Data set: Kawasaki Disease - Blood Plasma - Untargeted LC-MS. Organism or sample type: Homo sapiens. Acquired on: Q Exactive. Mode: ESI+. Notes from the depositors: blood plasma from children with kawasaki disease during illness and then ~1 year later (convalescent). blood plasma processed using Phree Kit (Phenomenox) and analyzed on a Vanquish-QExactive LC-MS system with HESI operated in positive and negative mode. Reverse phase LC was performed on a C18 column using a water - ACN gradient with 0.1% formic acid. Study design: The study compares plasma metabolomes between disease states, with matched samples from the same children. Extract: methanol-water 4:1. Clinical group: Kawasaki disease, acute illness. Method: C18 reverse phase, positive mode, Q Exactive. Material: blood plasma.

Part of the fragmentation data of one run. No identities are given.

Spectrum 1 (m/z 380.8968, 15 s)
353.031	77
337.036	224
335.022	42
323.021	315
309.043	51
309.007	31
295.026	41
269.049	133
255.033	378
253.018	21
244.872	45
228.022	23
226.007	53
204.025	50
199.991	999
186.912	45
171.996	58
160.035	25
146.019	34
132.004	73
82.945	48
80.948	234
62.982	241

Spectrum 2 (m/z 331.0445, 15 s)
305.068	277
287.056	818
269.045	318
261.077	165
245.047	67
243.066	523
225.056	542
199.076	216
183.046	75
181.065	106
164.023	74
154.878	63
98.919	119
96.922	383
82.945	620
80.948	999
56.965	226
54.007	46

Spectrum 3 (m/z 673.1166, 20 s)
636.820	27
381.026	393
359.046	49
337.062	999
337.024	54
315.080	562
292.728	30
282.279	28
279.056	63
271.162	25
233.051	32
221.087	31
217.057	24
204.025	93
203.078	55
199.991	69

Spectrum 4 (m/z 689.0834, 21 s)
674.113	45
396.993	169
353.036	168
315.080	999
182.042	49
103.039	46
89.935	47
51.054	36

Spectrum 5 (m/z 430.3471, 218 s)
419.456	25
377.847	23
377.300	400
359.289	999
358.283	257
341.278	74
323.268	45
269.044	25
245.153	45
231.204	25
227.144	28
219.206	25
217.189	50
209.133	40
191.116	23
165.157	26
153.093	25
145.101	34
131.086	25
120.017	20
119.086	24
102.929	27

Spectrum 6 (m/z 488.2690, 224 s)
488.269	999
470.258	108
452.243	104
444.279	112
426.268	59
423.337	38
397.284	48
358.070	47
106.090	40
76.886	32
70.069	30

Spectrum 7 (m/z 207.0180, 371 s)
184.002	113
165.991	84
165.113	20
156.991	28
133.975	305
124.087	65
116.972	54
115.964	999

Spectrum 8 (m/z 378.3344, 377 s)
378.336	999
332.292	117
302.246	240
